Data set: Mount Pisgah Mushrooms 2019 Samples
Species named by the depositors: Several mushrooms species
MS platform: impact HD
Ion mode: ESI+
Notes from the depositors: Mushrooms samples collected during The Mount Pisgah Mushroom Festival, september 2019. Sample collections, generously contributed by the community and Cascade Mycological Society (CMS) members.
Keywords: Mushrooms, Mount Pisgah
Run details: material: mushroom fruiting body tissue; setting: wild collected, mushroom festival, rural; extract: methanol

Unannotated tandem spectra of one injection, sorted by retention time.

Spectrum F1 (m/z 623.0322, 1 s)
Mz = { 269.921,289.932,291.927,331.941,351.951,393.963,395.961,413.970,415.963,455.983,457.981,475.989,477.984,540.003,541.006,558.014,623.032 };
rel_int = { 4.4,5.3,4.7,8.0,9.9,18.8,4.1,13.1,11.9,16.3,5.6,16.9,34.0,89.7,10.8,29.3,100.0 };

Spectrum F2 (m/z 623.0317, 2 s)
Mz = { 269.922,289.930,331.943,351.949,353.946,393.963,395.960,413.970,415.966,455.983,457.978,475.989,477.984,540.003,541.005,558.013,623.032 };
rel_int = { 4.4,5.1,9.2,6.7,4.0,17.7,6.0,11.4,11.4,15.2,4.6,18.8,33.1,93.5,8.4,34.1,100.0 };

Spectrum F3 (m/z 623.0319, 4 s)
Mz = { 269.924,289.929,290.913,291.927,329.948,331.943,351.951,353.948,373.957,393.961,413.970,415.963,455.981,457.977,475.989,477.985,540.004,541.005,558.014,623.031 };
rel_int = { 3.8,6.6,5.0,4.7,4.3,10.3,6.9,3.9,3.8,15.8,11.5,10.6,15.1,4.4,19.1,32.0,88.0,8.9,26.3,100.0 };

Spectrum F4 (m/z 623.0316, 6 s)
Mz = { 289.931,331.944,351.951,353.947,373.956,393.963,413.971,415.966,455.982,457.978,475.988,477.985,540.004,541.006,558.014,623.032 };
rel_int = { 7.5,10.9,7.2,5.0,4.9,19.6,14.8,11.1,16.4,6.4,22.8,33.3,93.3,8.7,32.1,100.0 };

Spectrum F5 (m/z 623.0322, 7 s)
Mz = { 289.930,329.946,331.943,333.939,351.951,393.963,413.968,415.964,455.981,457.979,475.990,477.985,540.003,541.006,558.015,623.033 };
rel_int = { 5.4,4.5,7.9,4.4,5.9,19.7,14.0,10.4,19.2,5.0,23.2,35.4,100.0,10.7,33.7,99.1 };

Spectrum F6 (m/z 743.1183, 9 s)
Mz = { 105.043,122.070,123.076,541.033,622.029,623.028,624.031,644.013,645.020 };
rel_int = { 23.8,15.3,3.4,2.4,100.0,15.2,4.2,6.5,2.7 };

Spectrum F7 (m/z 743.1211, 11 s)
Mz = { 105.041,122.071,123.075,477.994,540.011,558.015,622.031,623.035,644.014 };
rel_int = { 28.7,12.0,4.1,2.9,3.2,2.6,100.0,16.7,4.3 };

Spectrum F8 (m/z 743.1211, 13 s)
Mz = { 105.042,106.042,122.071,539.996,622.028,623.028,624.030 };
rel_int = { 13.4,2.9,12.0,5.2,100.0,16.0,2.6 };

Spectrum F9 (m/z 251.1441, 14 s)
Mz = { 70.032,72.048,84.050,100.980,110.041,112.048,114.064,126.065,129.075,142.995,144.044,144.079,146.994,154.062,156.052,156.078,157.009,162.052,198.093,199.095,215.120,216.105,217.107,233.132,234.116,251.143 };
rel_int = { 2.9,24.6,14.8,2.0,6.0,5.4,5.7,4.0,5.3,2.8,3.3,4.6,2.1,18.2,2.1,11.1,2.8,2.8,83.9,7.3,12.1,100.0,7.3,4.7,8.3,4.8 };

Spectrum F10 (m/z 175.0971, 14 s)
Mz = { 70.032,71.016,71.035,72.049,84.050,98.031,112.059,116.043,130.072,158.069,175.097 };
rel_int = { 100.0,2.7,3.5,2.8,4.0,2.6,4.3,12.6,31.1,7.4,8.9 };

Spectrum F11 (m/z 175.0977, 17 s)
Mz = { 70.033,71.017,71.036,84.051,97.048,98.030,112.059,116.044,130.072,158.071,175.097 };
rel_int = { 100.0,2.0,4.7,2.0,2.3,2.6,3.2,12.0,22.9,3.8,9.0 };

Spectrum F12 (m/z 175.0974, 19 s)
Mz = { 70.033,71.016,72.048,98.032,112.060,116.044,130.072,141.041,158.069,175.097 };
rel_int = { 100.0,3.7,4.9,2.4,3.7,14.1,27.6,2.0,7.2,8.8 };

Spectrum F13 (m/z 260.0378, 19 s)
Mz = { 70.033,81.014,83.029,84.014,84.050,86.066,102.064,112.022,112.055,116.044,124.015,126.040,127.024,129.075,130.024,130.062,147.053,147.088,155.044,158.069,162.089,171.041,172.042,175.097,184.073,199.089,216.105,258.113 };
rel_int = { 6.5,7.2,5.3,16.5,55.3,36.1,5.2,5.0,5.2,7.1,7.3,17.1,10.7,15.6,47.5,31.0,15.0,11.8,9.8,4.6,6.2,100.0,5.5,7.1,5.1,5.7,9.2,6.4 };

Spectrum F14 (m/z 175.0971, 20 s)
Mz = { 60.023,70.032,71.016,71.034,72.048,98.032,110.033,112.052,116.043,130.071,158.068,175.097 };
rel_int = { 2.4,100.0,4.1,3.0,8.2,3.3,2.5,3.0,14.1,30.3,3.2,4.5 };

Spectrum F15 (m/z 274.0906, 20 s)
Mz = { 70.033,72.049,84.013,84.049,93.017,95.032,110.043,112.060,114.027,116.043,125.044,128.043,130.024,130.066,156.053,157.085,158.069,169.038,171.053,175.097,187.016,188.021,189.015,189.057,197.075,215.121,230.121,274.091 };
rel_int = { 20.2,4.4,5.6,14.1,4.2,8.3,34.5,8.4,4.0,15.2,6.5,5.7,13.0,6.5,6.2,3.9,6.3,4.8,4.4,32.8,100.0,4.5,4.3,7.7,5.1,5.2,5.9,13.0 };

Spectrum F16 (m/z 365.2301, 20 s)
Mz = { 126.029,130.024,130.072,138.030,144.041,168.043,186.056,204.068,236.133,237.135 };
rel_int = { 3.1,3.3,3.3,18.3,6.1,5.6,6.2,9.1,100.0,10.9 };

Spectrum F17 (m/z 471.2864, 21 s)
Mz = { 86.066,132.076,236.133,237.136 };
rel_int = { 12.3,20.3,100.0,12.6 };

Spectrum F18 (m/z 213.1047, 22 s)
Mz = { 70.032,71.036,86.065,98.031,116.043,132.077,138.077,196.087,213.105 };
rel_int = { 100.0,3.6,2.6,3.0,34.8,2.7,2.0,2.6,10.1 };

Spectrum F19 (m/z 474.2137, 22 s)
Mz = { 86.066,87.069,132.076,133.035,133.080,136.037,137.021,152.033,153.035,213.105,236.133,237.136,268.089,269.093 };
rel_int = { 60.2,3.6,100.0,3.8,8.1,35.0,10.7,70.5,4.5,2.5,22.3,3.2,11.7,2.5 };

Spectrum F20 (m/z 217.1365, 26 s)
Mz = { 70.033,71.053,72.048,73.054,84.049,86.027,86.066,88.081,89.086,98.032,116.042,118.059,124.990,127.099,128.081,132.024,132.077,134.035,135.044,136.044,153.111,155.094,170.020,173.106,176.048,183.079,202.124 };
rel_int = { 14.1,14.0,100.0,4.5,4.6,2.6,94.3,62.4,2.7,2.1,26.9,5.1,2.0,2.0,6.7,2.9,33.2,2.3,2.2,2.4,2.1,2.3,2.6,11.0,2.7,2.1,6.0 };

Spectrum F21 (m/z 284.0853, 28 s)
Mz = { 110.007,119.008,120.054,121.058,135.005,136.037,137.023,137.038,152.033,153.019,153.034,163.017,166.064,167.067,218.063 };
rel_int = { 2.7,2.1,23.7,15.1,12.6,55.0,3.5,4.2,100.0,4.8,4.8,2.4,4.2,5.7,3.0 };

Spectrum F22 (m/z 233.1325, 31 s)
Mz = { 74.028,84.014,84.051,84.998,86.066,101.042,132.077,134.012,140.986,141.988,142.099,142.983,143.033,143.095,144.078,150.032,151.039,158.058,168.983,169.112,170.979,172.979,176.071,186.012,187.123,188.008,196.979,214.125 };
rel_int = { 70.1,15.1,9.8,45.8,95.9,6.3,33.3,12.3,100.0,10.6,7.4,24.3,6.0,6.2,11.6,8.1,16.2,9.3,50.1,12.0,16.5,10.3,22.6,14.1,16.6,5.8,10.7,18.4 };

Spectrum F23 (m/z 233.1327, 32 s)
Mz = { 69.037,74.028,84.014,84.998,86.066,124.085,132.076,133.003,133.027,134.012,140.985,141.990,142.098,142.983,144.078,150.032,151.039,152.986,168.983,169.111,169.987,170.981,172.978,174.975,176.070,186.011,187.123,196.981 };
rel_int = { 5.0,58.3,9.6,41.0,77.5,6.1,37.5,6.0,5.2,11.8,100.0,10.6,11.8,29.6,7.3,5.2,15.8,5.8,52.5,6.4,5.7,11.4,13.8,5.0,4.6,16.3,23.1,9.2 };

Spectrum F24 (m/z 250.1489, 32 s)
Mz = { 103.026,110.043,119.009,120.054,121.057,130.097,136.037,137.039,148.037,158.058,162.055,166.064,166.101,170.096,172.112,176.070,178.054,214.126,232.138,233.140 };
rel_int = { 2.7,2.3,4.0,30.8,2.8,3.3,100.0,4.5,2.1,5.9,2.7,4.6,4.0,3.3,3.8,17.9,2.1,17.7,54.0,4.2 };

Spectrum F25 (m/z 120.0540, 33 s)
Mz = { 65.005,77.007,78.011,79.023,91.024,92.028,95.020,102.017,103.026,104.030,105.017,105.042,106.019,106.045,118.039,120.054 };
rel_int = { 2.7,72.5,4.4,36.1,19.1,3.1,30.6,6.6,100.0,8.6,48.3,98.3,3.3,6.5,4.2,4.4 };

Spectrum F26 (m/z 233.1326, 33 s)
Mz = { 69.037,74.028,84.014,84.050,84.998,86.002,86.066,87.068,89.011,105.043,110.043,120.054,126.101,132.076,134.009,140.985,142.099,142.982,144.077,149.010,166.039,168.984,169.111,173.059,186.012,187.124 };
rel_int = { 2.4,45.7,8.0,2.5,100.0,7.0,54.5,2.6,2.3,2.9,3.6,3.1,2.0,13.7,2.5,16.9,6.0,5.3,9.4,5.1,16.4,5.7,4.6,3.9,2.1,6.5 };

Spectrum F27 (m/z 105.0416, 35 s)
Mz = { 62.990,77.007,78.010,79.024,90.018,95.020,96.021,102.017,103.027,105.042 };
rel_int = { 3.5,100.0,7.2,22.8,3.7,45.9,5.1,6.4,55.2,23.0 };

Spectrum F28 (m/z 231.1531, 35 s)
Mz = { 69.037,70.033,72.048,74.028,84.998,86.066,87.069,116.044,140.985,144.079,168.983,173.059 };
rel_int = { 9.6,7.9,3.7,4.3,37.2,100.0,4.0,10.4,6.7,2.1,2.7,2.0 };

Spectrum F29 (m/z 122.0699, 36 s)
Mz = { 77.007,78.010,79.023,80.026,95.020,96.023,103.025,104.029,105.016,105.042,106.020,106.045 };
rel_int = { 58.3,3.6,39.2,3.4,24.8,2.0,73.8,7.8,40.4,100.0,2.8,13.2 };

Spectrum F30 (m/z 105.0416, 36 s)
Mz = { 73.983,77.007,78.010,79.022,80.026,95.020,96.024,103.025,105.040 };
rel_int = { 3.4,100.0,12.1,21.0,3.8,48.1,4.6,42.6,15.8 };

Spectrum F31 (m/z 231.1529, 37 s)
Mz = { 69.037,70.032,72.048,74.028,84.998,86.029,86.066,87.069,116.043,117.046,132.077,140.986,144.079,168.983,172.981,173.061 };
rel_int = { 7.6,24.0,2.2,9.3,45.9,3.0,100.0,4.1,25.4,2.4,2.2,7.5,6.3,4.4,2.1,3.1 };

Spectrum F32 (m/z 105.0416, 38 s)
Mz = { 77.007,78.011,79.022,95.020,96.023,102.019,103.026,105.041 };
rel_int = { 100.0,14.7,21.6,26.4,6.9,5.5,30.3,15.7 };

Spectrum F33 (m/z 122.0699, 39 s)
Mz = { 77.007,78.011,79.023,80.026,95.020,102.018,103.026,104.029,105.016,105.042,106.019,106.045 };
rel_int = { 58.4,3.6,43.3,4.2,27.1,2.4,76.6,9.3,39.4,100.0,3.2,13.0 };

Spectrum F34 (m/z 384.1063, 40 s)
Mz = { 136.036,162.055,188.036,192.031,206.048,234.046,252.057,253.059,384.107 };
rel_int = { 10.7,18.9,10.6,13.2,8.6,13.7,100.0,10.7,3.6 };

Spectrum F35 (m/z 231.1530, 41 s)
Mz = { 69.037,70.033,72.048,74.027,79.022,84.998,86.066,107.021,108.028,116.043,118.014,124.989,132.076,135.019,136.027,137.030,143.001,152.986,170.999,172.002,172.996,174.000 };
rel_int = { 6.7,13.1,53.2,3.2,2.7,18.9,81.2,7.2,3.2,25.7,2.8,4.3,5.0,5.8,20.3,2.5,7.2,2.4,100.0,12.6,27.8,2.5 };

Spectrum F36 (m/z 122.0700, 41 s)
Mz = { 77.007,78.011,79.023,80.027,95.020,103.026,104.030,105.016,105.042,106.019,106.045 };
rel_int = { 54.0,3.3,35.4,2.8,22.4,73.6,8.0,37.0,100.0,2.1,10.4 };

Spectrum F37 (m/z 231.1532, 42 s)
Mz = { 69.037,70.032,71.038,72.048,73.052,74.028,84.998,86.066,87.070,107.022,108.028,116.043,117.047,118.015,124.989,132.077,135.020,136.026,137.030,143.003,144.079,152.986,170.999,172.003,172.996,174.001 };
rel_int = { 8.6,17.7,2.5,70.8,3.2,3.5,25.9,100.0,3.1,6.5,3.4,29.9,2.9,2.0,2.5,6.5,3.1,21.4,2.6,2.4,2.5,2.7,92.6,10.7,28.4,2.7 };

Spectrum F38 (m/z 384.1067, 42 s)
Mz = { 136.036,162.055,188.036,192.032,206.048,234.045,252.057,253.060,384.106 };
rel_int = { 10.2,20.4,11.7,12.3,9.4,14.6,100.0,11.8,3.6 };

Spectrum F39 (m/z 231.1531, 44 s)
Mz = { 69.036,70.032,72.049,74.028,84.998,86.066,87.069,107.021,108.029,116.044,124.989,132.076,135.018,136.027,137.031,143.002,152.988,170.999,172.003,172.996,174.000 };
rel_int = { 6.9,16.5,50.5,2.1,12.8,85.9,3.9,9.2,3.9,36.9,4.6,5.0,4.9,24.3,2.0,5.1,4.0,100.0,11.6,25.6,3.0 };

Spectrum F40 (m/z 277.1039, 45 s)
Mz = { 70.033,91.025,105.042,120.054,136.051,158.095,162.033,163.035,166.039,172.055,188.051,200.052,202.067,203.063,204.066,208.042,214.067,216.085,229.079,231.095,232.099,277.104 };
rel_int = { 2.3,2.0,5.3,3.5,2.8,2.1,85.1,10.0,6.7,2.5,2.9,3.4,10.4,23.9,3.0,14.9,4.3,3.8,2.4,100.0,12.2,86.0 };

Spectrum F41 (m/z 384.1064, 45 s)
Mz = { 136.037,148.038,162.055,163.057,188.036,192.032,206.048,234.045,252.057,253.060,384.106 };
rel_int = { 13.0,2.6,24.3,2.5,14.4,15.5,10.5,15.1,100.0,11.3,3.4 };

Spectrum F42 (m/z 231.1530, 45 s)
Mz = { 69.037,70.032,72.048,79.022,84.997,86.066,107.021,108.028,116.043,124.989,132.076,135.019,136.027,143.002,152.987,170.999,172.002,172.996,173.998 };
rel_int = { 3.5,9.9,20.6,2.5,2.3,36.4,6.1,3.2,26.8,2.4,2.9,5.6,20.7,4.4,3.1,100.0,11.3,26.7,2.4 };

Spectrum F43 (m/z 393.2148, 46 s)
Mz = { 86.066,96.016,128.081,150.068,164.084,168.079,182.098,186.092,194.098,196.077,196.113,198.093,212.110,216.105,230.122,231.125,231.152,244.102,263.160,307.153,309.169,310.172,311.180,339.181,355.176,357.192,358.195,375.204 };
rel_int = { 13.0,5.5,7.0,6.3,47.7,8.1,5.7,6.7,12.3,10.2,23.2,8.8,34.0,15.0,100.0,13.9,10.5,7.1,8.7,6.7,90.3,13.6,5.1,18.8,7.2,34.0,8.4,7.3 };

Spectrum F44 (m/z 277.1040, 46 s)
Mz = { 70.032,84.050,91.024,120.054,162.032,163.036,166.039,175.065,182.038,188.049,200.050,201.083,202.066,203.062,204.072,208.041,214.067,231.095,232.098,248.075,277.103 };
rel_int = { 2.8,2.1,2.9,6.4,82.0,6.0,4.7,3.0,3.6,3.5,6.1,2.3,8.1,26.8,3.1,14.8,3.7,100.0,10.3,2.3,81.0 };

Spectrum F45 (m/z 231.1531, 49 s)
Mz = { 69.037,70.033,72.048,79.023,86.066,107.021,108.028,116.044,124.990,132.076,135.019,136.027,143.001,152.987,170.999,172.003,172.996,174.001 };
rel_int = { 3.0,10.3,25.8,2.8,30.2,7.2,2.3,32.0,3.2,3.3,4.9,21.9,6.0,3.6,100.0,10.9,28.8,2.8 };

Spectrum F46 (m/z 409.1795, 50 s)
Mz = { 118.038,132.055,144.056,146.036,147.039,159.069,170.038,188.050,189.054,205.078 };
rel_int = { 2.2,2.1,5.6,26.4,2.8,5.4,2.1,100.0,13.3,13.7 };

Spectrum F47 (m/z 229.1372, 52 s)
Mz = { 69.037,70.033,72.048,79.022,84.014,86.066,87.069,107.022,108.027,116.044,117.047,124.990,132.075,135.018,136.026,137.032,143.000,152.987,156.057,170.999,172.002,172.997,196.088 };
rel_int = { 3.7,23.5,20.9,2.2,2.6,61.0,2.8,6.3,2.9,91.5,3.0,2.8,2.3,4.0,17.4,2.7,3.8,2.8,3.5,100.0,9.1,10.6,7.5 };

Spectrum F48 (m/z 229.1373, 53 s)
Mz = { 69.037,70.032,72.048,84.014,86.066,107.020,108.029,116.043,117.047,135.019,136.026,143.001,152.987,156.056,170.999,172.002,172.111,172.997,183.070,196.088,229.133 };
rel_int = { 4.3,29.1,18.9,2.9,69.6,4.1,2.6,100.0,5.1,3.9,16.8,3.8,2.2,3.9,70.3,7.0,2.2,11.4,3.2,10.3,2.3 };

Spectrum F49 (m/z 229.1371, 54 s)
Mz = { 69.038,70.032,72.048,84.014,86.066,87.069,107.021,116.044,117.048,135.021,136.026,156.056,170.999,172.002,172.997,196.089 };
rel_int = { 3.4,25.9,15.0,2.5,53.1,3.3,3.7,100.0,3.3,2.5,8.3,3.0,43.4,4.3,8.9,8.4 };

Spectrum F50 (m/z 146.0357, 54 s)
Mz = { 65.005,89.008,90.016,91.024,92.028,103.027,115.027,116.029,117.031,118.038,119.041,127.028,128.024,142.040,143.048,144.055 };
rel_int = { 2.3,5.6,7.1,100.0,6.3,2.1,22.8,7.7,74.5,63.5,6.5,4.6,2.8,4.9,29.5,33.1 };

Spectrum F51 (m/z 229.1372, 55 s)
Mz = { 69.037,70.033,72.048,84.013,86.066,107.022,116.044,117.047,136.027,170.998,172.002,172.996,196.089 };
rel_int = { 6.6,37.7,14.5,2.8,57.7,3.3,100.0,3.5,9.4,36.7,2.8,4.7,8.8 };
